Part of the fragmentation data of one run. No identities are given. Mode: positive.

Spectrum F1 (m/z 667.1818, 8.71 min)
105.0676 18
117.0893 39
149.0631 16
223.0581 16
225.0411 30
227.0870 16
235.1325 16
239.0949 20
299.0656 23
355.0680 69
356.0655 17
359.0289 80
369.2236 15
373.0811 16
400.9816 41
418.9878 33
429.0902 100
430.0928 65
664.5224 18
665.4670 52
665.5328 34
665.5723 31

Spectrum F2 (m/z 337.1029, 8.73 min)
119.0900 8
175.0703 9
209.0796 10
217.1218 7
236.1658 7
254.2316 6
267.2724 4
308.8101 5
321.3176 8
322.3087 7
335.1555 9
335.1849 10
335.2158 24
337.1047 100

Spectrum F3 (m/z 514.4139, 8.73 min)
125.0554 46
166.1317 34
175.1547 44
186.1232 64
191.0863 32
193.0767 45
195.0524 34
211.0951 41
251.2439 44
261.1469 100
267.2637 82
268.2691 37
280.3068 50
323.2935 53
349.1089 45
381.1852 56
455.3647 31
477.3812 64
478.3988 59
479.2726 50
499.3627 35
512.4562 34

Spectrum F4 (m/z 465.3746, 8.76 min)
163.0831 10
163.1180 12
192.1429 11
193.1288 22
197.1205 15
199.0944 17
209.1557 11
211.1340 11
223.0625 23
251.9646 10
297.0856 10
299.0656 11
299.2365 15
327.1885 13
334.2380 9
399.3489 13
405.1707 10
431.0758 10
433.2314 10
463.2691 9
463.3852 10
465.3720 100

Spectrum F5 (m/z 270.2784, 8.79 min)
115.0691 5
163.1080 8
188.1085 10
211.0944 12
225.1411 11
235.1995 12
251.1962 13
270.2756 100

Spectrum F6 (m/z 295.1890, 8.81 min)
101.0620 27
137.0997 24
139.0707 17
145.1039 41
149.1215 31
151.1091 27
163.1112 29
177.0884 27
179.0735 28
181.0852 36
183.0995 38
195.0997 21
199.0953 34
231.2100 18
237.1084 26
256.2600 30
275.0133 25
277.1766 80
277.2206 21
279.1657 31
283.0315 21
295.1849 100

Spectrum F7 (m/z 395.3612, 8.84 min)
95.0838 23
112.0847 35
113.0559 27
121.0979 27
122.1025 30
139.1134 99
140.1149 40
149.1299 27
157.1185 26
185.1344 21
189.1632 29
193.2010 22
239.2336 24
267.1971 40
280.1542 35
315.2701 22
323.2542 23
359.2243 25
369.9829 22
377.2212 26
393.2635 23
393.3355 100

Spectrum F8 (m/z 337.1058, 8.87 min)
111.1157 8
170.1554 14
171.1404 3
191.1669 6
269.2460 5
291.1500 6
321.2394 4
322.3174 9
335.2159 8
337.1024 100

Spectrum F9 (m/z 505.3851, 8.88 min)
127.0669 9
155.0835 9
193.0871 5
195.1086 5
195.1346 5
197.8511 4
208.1389 10
233.2003 7
287.2006 8
299.1871 7
333.2061 5
378.2878 10
381.1483 8
391.2407 6
399.2455 4
427.3349 5
447.3001 10
457.2777 5
461.4692 6
468.3851 6
503.2675 17
505.3849 100

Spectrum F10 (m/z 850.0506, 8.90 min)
169.1213 8
175.1328 10
179.1365 7
183.1106 8
230.9231 9
232.9291 13
245.1452 7
245.9392 8
247.9369 7
252.8651 7
283.2614 7
289.2163 8
349.2377 8
483.2996 7
563.9533 10
657.5123 8
675.9769 16
807.9998 100
809.0084 13
815.5862 8
847.6207 7
850.0413 43

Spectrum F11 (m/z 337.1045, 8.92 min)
95.0790 7
111.1173 4
115.1108 8
165.0805 7
192.1313 5
223.2014 7
253.1244 6
268.1041 12
321.3192 6
335.1469 5
335.1877 8
335.2192 11
337.1048 100

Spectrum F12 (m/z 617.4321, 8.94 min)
143.0309 7
173.0924 8
175.1358 13
207.1348 8
231.2180 7
235.2523 7
241.1767 7
249.1165 10
261.1957 7
307.1674 6
331.1883 6
335.2551 8
359.2159 6
363.2153 8
364.2222 6
376.1487 6
408.7864 7
410.3447 7
501.3623 6
613.4572 8
615.4159 14
617.4413 100

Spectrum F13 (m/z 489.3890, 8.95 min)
109.0979 3
110.9325 4
124.0870 8
131.0839 4
153.0343 4
154.1311 6
157.0843 4
173.0836 5
201.1080 6
205.1239 21
222.1548 6
226.1521 6
233.1132 3
235.1684 3
283.1922 5
283.2415 4
358.2110 4
431.2423 5
433.2451 4
453.2406 3
455.3581 3
489.3866 100

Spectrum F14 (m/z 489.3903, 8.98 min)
101.0547 21
113.0569 21
124.0865 21
133.0634 19
133.0965 11
179.1066 28
202.1659 18
205.1175 63
211.1716 13
235.1738 22
235.2068 15
293.0990 20
315.1968 17
387.2842 20
393.1780 15
394.2722 15
453.2448 11
473.4277 15
487.2737 13
487.3197 19
487.3782 29
489.3943 100

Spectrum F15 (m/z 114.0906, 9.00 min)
114.0498 12
114.0912 100

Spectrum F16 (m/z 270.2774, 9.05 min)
81.0698 100
173.0997 83
189.1155 77
229.2131 70
254.2448 83

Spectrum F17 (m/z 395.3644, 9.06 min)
111.1152 12
133.1105 14
159.1128 27
163.1455 8
173.1294 13
195.1169 8
199.1474 8
207.1106 12
213.1610 25
241.1962 10
261.2528 8
287.1967 12
294.2126 10
300.3060 8
323.2607 11
355.3824 16
359.2882 8
360.2910 11
377.2686 14
379.3907 9
393.2970 11
395.3604 100

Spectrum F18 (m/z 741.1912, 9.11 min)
167.0560 10
225.0394 7
239.0947 15
240.0974 7
262.2526 16
266.9991 8
281.0534 29
285.0112 11
299.0620 100
300.0588 20
301.0598 10
344.9749 7
355.0693 16
359.0291 35
361.0247 12
415.0358 11
429.0928 25
430.0891 17
503.1099 47
504.1089 28
505.1052 12
724.5698 9

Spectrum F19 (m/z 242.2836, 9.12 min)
183.0972 100
223.1327 82

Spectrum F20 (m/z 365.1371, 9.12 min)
129.0582 16
137.1196 21
159.1204 10
175.1354 15
194.0595 11
219.0994 15
244.1031 19
249.1772 14
253.1982 14
321.2911 13
363.2200 14
365.1398 100

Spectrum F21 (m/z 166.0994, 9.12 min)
124.1148 11
125.0681 14
166.0962 100

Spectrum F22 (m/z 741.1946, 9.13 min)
149.0418 8
167.0552 16
225.0457 14
226.0435 7
239.0954 31
262.2516 16
281.0490 16
299.0595 100
300.0634 15
301.0661 12
326.9644 7
344.9727 14
355.0695 20
359.0260 17
415.0347 8
416.0431 10
429.0932 28
430.0838 10
431.0899 13
503.1057 54
504.1046 12
724.5782 13

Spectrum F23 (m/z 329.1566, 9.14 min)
98.9831 11
109.1015 8
114.0610 18
174.9929 21
197.0135 10
207.1228 13
251.1237 12
255.1167 9
269.2462 11
282.2747 10
285.1359 20
292.1536 4
311.1848 10
313.2146 19
329.1549 100

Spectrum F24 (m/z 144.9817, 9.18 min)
103.9569 14
121.9637 92
131.9574 11
144.9836 100

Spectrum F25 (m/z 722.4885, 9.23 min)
159.1351 10
205.1932 9
327.0803 31
383.1430 23
411.3778 9
439.2054 25
439.2398 8
440.2080 13
495.2685 66
496.2715 19
551.3313 65
552.3298 14
607.3867 13
608.4041 11
663.4520 100
664.4534 65
665.4565 9
665.4847 10
719.4982 11
719.5477 9
720.6270 9
722.4931 9

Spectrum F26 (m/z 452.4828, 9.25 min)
86.0579 2
139.1097 8
153.0915 6
166.1334 7
167.1396 12
182.2005 7
228.2352 2
256.1744 2
256.2356 9
267.2704 5
284.2912 3
296.3099 6
305.1816 8
331.1320 7
347.3278 6
395.2213 5
397.1473 8
409.1988 3
433.3586 6
437.4262 6
452.4881 100

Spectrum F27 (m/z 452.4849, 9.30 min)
183.1645 6
198.1862 5
200.2010 5
228.2279 3
257.2820 3
265.1421 2
271.2052 4
281.3218 3
291.2991 4
306.3175 4
320.1990 6
324.3251 1
325.9797 3
328.9999 1
405.9860 4
432.2803 7
450.4652 5
452.4813 100

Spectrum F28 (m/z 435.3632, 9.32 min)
98.9839 100
119.0901 8
121.1047 14
149.1318 10
151.0726 11
179.0045 12
251.0468 5
261.1805 5
325.2969 10
350.3906 5
415.4341 8
417.2185 6
433.2612 8
435.3674 15

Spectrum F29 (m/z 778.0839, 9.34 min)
75.0454 24
137.0924 18
151.1120 18
152.1209 20
203.1272 21
210.1128 21
229.1122 16
233.1605 17
255.2313 17
268.9734 20
269.2485 16
283.2614 71
288.1190 17
295.2259 18
315.2277 20
449.9424 25
465.3306 16
513.1083 16
693.9840 100
736.0366 46
775.5475 20
778.0904 41

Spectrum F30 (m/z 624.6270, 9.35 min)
95.0879 4
97.0990 4
122.0140 4
165.1662 4
194.1301 4
211.0947 11
227.1267 7
251.1982 4
267.9455 4
284.2943 6
293.1699 5
322.3462 10
339.3427 5
393.9685 5
413.9633 5
475.9975 6
540.0029 11
606.6225 7
621.5939 4
622.0281 100
623.0312 18
624.6256 24

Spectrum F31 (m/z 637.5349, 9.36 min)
91.0551 4
123.1191 6
163.1110 4
182.1181 5
202.1376 3
233.1732 5
239.1565 6
255.1563 5
263.1290 5
283.2558 6
307.2717 4
315.2343 7
353.9603 4
355.2753 4
367.2404 5
437.3555 4
468.9939 4
472.2724 4
620.6016 5
635.5098 13
635.6053 4
637.5323 100

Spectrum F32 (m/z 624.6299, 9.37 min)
125.0949 5
154.0960 5
183.1009 9
190.1368 5
211.1332 6
289.9439 5
310.3229 5
340.3582 9
382.2254 5
386.3094 5
394.4085 5
455.9831 7
457.9847 6
475.9869 7
540.0004 16
606.6172 27
607.4908 5
607.6215 15
622.0301 100
622.5472 7
623.0431 14
624.6296 37

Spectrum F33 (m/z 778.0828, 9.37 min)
99.0410 14
117.0886 18
118.0841 16
143.1042 19
164.0974 18
175.1305 23
203.1243 27
208.0600 23
213.1644 15
228.1322 18
262.2531 17
283.2617 46
297.9278 26
299.0685 15
327.1942 15
347.2600 19
349.2609 19
417.2820 15
495.2878 16
693.9892 100
694.9818 33
736.0395 29

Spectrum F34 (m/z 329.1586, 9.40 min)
97.0646 15
122.1022 23
123.0763 13
155.0669 15
191.1483 13
197.1132 15
267.1574 14
291.2627 12
293.2070 12
312.1702 14
327.2131 10
327.2847 15
329.1597 100

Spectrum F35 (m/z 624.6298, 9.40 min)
245.9362 6
258.1917 5
258.9594 6
266.2858 5
267.9470 8
284.2927 10
311.9503 8
312.3258 7
313.3351 5
332.9307 5
340.3611 8
413.4132 5
413.9728 8
540.0126 8
606.6235 15
607.6132 10
621.5389 6
622.0291 100
622.4235 7
622.5419 8
623.0339 25
624.6290 37

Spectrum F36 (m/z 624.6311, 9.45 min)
193.1675 5
201.1328 5
208.9622 5
266.2817 7
274.9383 5
297.2399 5
312.3293 9
322.3501 10
331.9495 7
340.3529 8
341.3600 7
393.9635 7
394.4019 5
414.9727 7
475.9915 5
540.0079 6
606.6160 19
607.6230 6
621.5344 7
622.0256 100
623.0375 17
624.6218 38

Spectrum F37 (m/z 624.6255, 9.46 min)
167.1035 7
173.1179 6
246.9281 5
266.2935 10
284.2938 6
310.0137 5
311.3422 5
312.3287 6
322.3495 9
329.9592 5
331.9482 6
393.9736 11
411.3611 19
478.9900 6
502.3207 5
540.0051 6
606.6185 27
607.6191 12
608.6364 6
622.0311 100
623.0259 23
624.6265 48

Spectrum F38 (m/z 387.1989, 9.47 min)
95.0802 13
123.0752 24
137.0951 32
163.0734 11
163.1526 20
205.1144 11
221.1300 9
314.1954 5
326.9788 6
327.2137 8
371.2263 14
385.2869 17
387.1982 100

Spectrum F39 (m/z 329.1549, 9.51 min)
115.0740 19
124.1194 14
153.0875 5
159.1151 9
172.0729 17
235.8955 13
269.1692 16
269.2444 9
272.1532 9
283.1504 17
293.2131 9
311.2341 9
329.1556 100

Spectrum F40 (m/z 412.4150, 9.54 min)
98.1078 8
124.0829 7
196.1160 4
242.2514 9
283.3298 16
299.2654 6
315.1357 6
326.1612 7
335.3294 3
349.3007 7
352.2539 8
352.4000 4
353.3878 4
356.3369 3
369.3872 6
379.2044 7
393.3042 8
394.4111 12
394.9031 2
410.4315 4
412.4201 100

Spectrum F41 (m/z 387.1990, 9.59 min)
109.0969 5
225.0431 24
255.1243 13
287.1262 13
295.1550 12
303.1941 15
311.2202 11
385.2162 13
385.2542 12
387.2001 100

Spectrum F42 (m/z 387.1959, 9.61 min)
83.0847 29
101.0578 16
149.1354 15
169.0880 17
252.9970 12
269.1527 4
297.0810 11
309.2027 4
323.2943 14
330.1615 16
339.3526 10
341.1960 11
353.2824 13
385.2307 24
387.1963 100

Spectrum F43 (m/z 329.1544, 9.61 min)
95.0828 24
97.0616 15
207.1234 9
243.2158 8
270.2141 17
283.1531 11
285.1375 14
293.1321 10
295.2653 11
297.2221 17
299.2527 13
307.1741 13
327.2970 16
329.1543 100

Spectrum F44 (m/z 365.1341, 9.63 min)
84.0802 18
101.0592 13
169.0839 13
171.1093 14
183.1187 19
283.1577 3
308.1534 15
346.2365 23
348.1546 12
363.2562 21
365.1331 100

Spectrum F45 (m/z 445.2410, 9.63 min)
82.9878 29
113.1359 35
121.1071 33
135.1168 36
143.0708 24
146.1023 26
181.1582 25
233.2253 20
244.2111 14
263.2352 36
279.1665 21
282.2217 18
295.1537 24
325.0021 39
329.1999 24
335.2358 25
344.0009 25
359.0262 21
361.0068 33
367.2402 21
443.3317 46
445.2396 100

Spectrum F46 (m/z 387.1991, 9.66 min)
95.0576 14
149.0218 12
181.1223 17
251.0011 11
255.1157 15
271.1092 13
271.1545 17
329.1484 12
385.2837 19
387.2004 100

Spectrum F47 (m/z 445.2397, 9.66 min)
82.9888 32
109.0590 29
127.1424 6
149.0163 28
200.1580 28
207.0361 35
248.9333 23
293.2031 20
317.1313 22
343.9980 15
365.2650 12
366.2504 20
371.2130 27
443.2299 11
443.3311 40
445.2390 100

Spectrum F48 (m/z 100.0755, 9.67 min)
100.0442 25
100.0736 100
100.1153 5

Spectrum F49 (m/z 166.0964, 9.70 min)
96.9778 4
166.0951 100

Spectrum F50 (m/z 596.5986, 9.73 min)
87.0445 11
95.0873 16
207.0664 10
221.2358 10
282.2872 12
282.3230 13
284.2879 19
310.3077 24
311.3136 24
312.3260 40
313.3454 11
323.3102 12
324.1706 11
353.2085 12
537.4308 14
578.5955 47
579.5809 26
593.5095 36
594.5038 61
594.5977 24
594.6233 16
596.5906 100

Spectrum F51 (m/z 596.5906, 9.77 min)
87.0432 8
175.1372 9
201.1585 8
203.1263 9
239.1764 9
266.2792 8
269.1806 8
284.2939 40
309.3187 14
310.3124 29
311.2730 9
311.3214 13
312.3257 42
313.3339 18
330.3318 13
578.5883 65
579.5886 25
580.5917 11
593.5131 47
594.5197 33
594.5900 10
596.5970 100

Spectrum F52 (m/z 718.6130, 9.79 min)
93.0712 8
117.0936 8
123.1179 7
142.0907 7
157.0968 8
193.1191 7
201.1717 8
217.1800 7
251.1158 8
269.2420 14
275.1914 7
283.2613 42
297.2737 8
308.2875 7
328.3037 10
334.2729 21
386.3462 9
402.3367 36
403.3412 12
470.3974 13
715.6153 9
718.6134 100

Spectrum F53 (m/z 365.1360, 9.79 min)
152.1983 22
190.1393 69
192.9964 58
202.8454 54
226.1740 74
245.1175 79
249.1435 57
268.2521 32
281.1333 50
297.1678 43
307.1092 68
337.2269 43
346.3350 100

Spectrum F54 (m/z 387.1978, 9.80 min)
165.1213 75
181.0838 40
203.1272 44
223.0614 79
269.1427 49
327.0711 42
327.2225 34
339.3525 85
342.1721 24
385.1949 83
385.2567 100

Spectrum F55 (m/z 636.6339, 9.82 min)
197.1130 11
236.2348 47
238.2527 11
250.2517 100
251.2526 12
252.2632 9
264.2645 44
265.2763 9
268.2716 12
270.2744 12
278.2833 11
353.1966 10
371.3643 8
372.3525 14
600.6166 10
602.5968 8
618.6109 69
619.6188 38
620.6153 20
633.4654 8
633.5422 13
634.5411 10

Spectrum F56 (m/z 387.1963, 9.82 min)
97.0601 22
119.0864 26
160.1188 17
167.0508 19
213.1647 17
223.0869 7
250.1297 10
271.1035 5
283.2733 31
289.2527 16
299.1085 14
323.3282 22
329.1566 17
339.3458 13
340.3263 8
342.1966 30
368.2888 26
371.2352 20
385.2590 66
387.1989 100

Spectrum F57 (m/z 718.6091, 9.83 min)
111.0808 4
116.0685 4
125.0862 4
133.1050 4
142.0835 4
147.1108 4
175.1277 5
175.1420 3
318.2889 3
334.2730 8
335.2741 6
402.3322 22
403.3384 9
412.4251 3
415.1946 4
425.3226 5
437.3317 3
440.3929 4
454.4278 5
470.3987 5
716.5431 5
718.6138 100

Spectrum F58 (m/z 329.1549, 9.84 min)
107.0097 15
119.0892 18
123.0352 14
138.0638 16
153.0518 12
173.0933 18
176.1547 13
197.0796 14
207.1252 8
211.1728 15
239.1108 17
257.2497 15
269.2622 9
270.2863 15
282.2708 19
283.1474 13
309.2595 21
313.2659 16
329.1557 100

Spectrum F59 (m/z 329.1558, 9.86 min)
115.0701 10
121.0902 14
147.1190 28
174.9930 10
183.0613 14
245.1889 10
269.2888 7
271.2204 14
283.1376 4
311.1783 16
327.1776 10
327.2404 17
329.1596 100

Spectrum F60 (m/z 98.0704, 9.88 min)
98.0720 100
98.1246 4

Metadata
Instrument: maXis
Study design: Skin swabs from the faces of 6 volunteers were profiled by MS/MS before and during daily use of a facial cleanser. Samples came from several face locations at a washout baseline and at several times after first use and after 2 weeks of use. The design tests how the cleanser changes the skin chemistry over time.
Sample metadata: run type: blank
Project: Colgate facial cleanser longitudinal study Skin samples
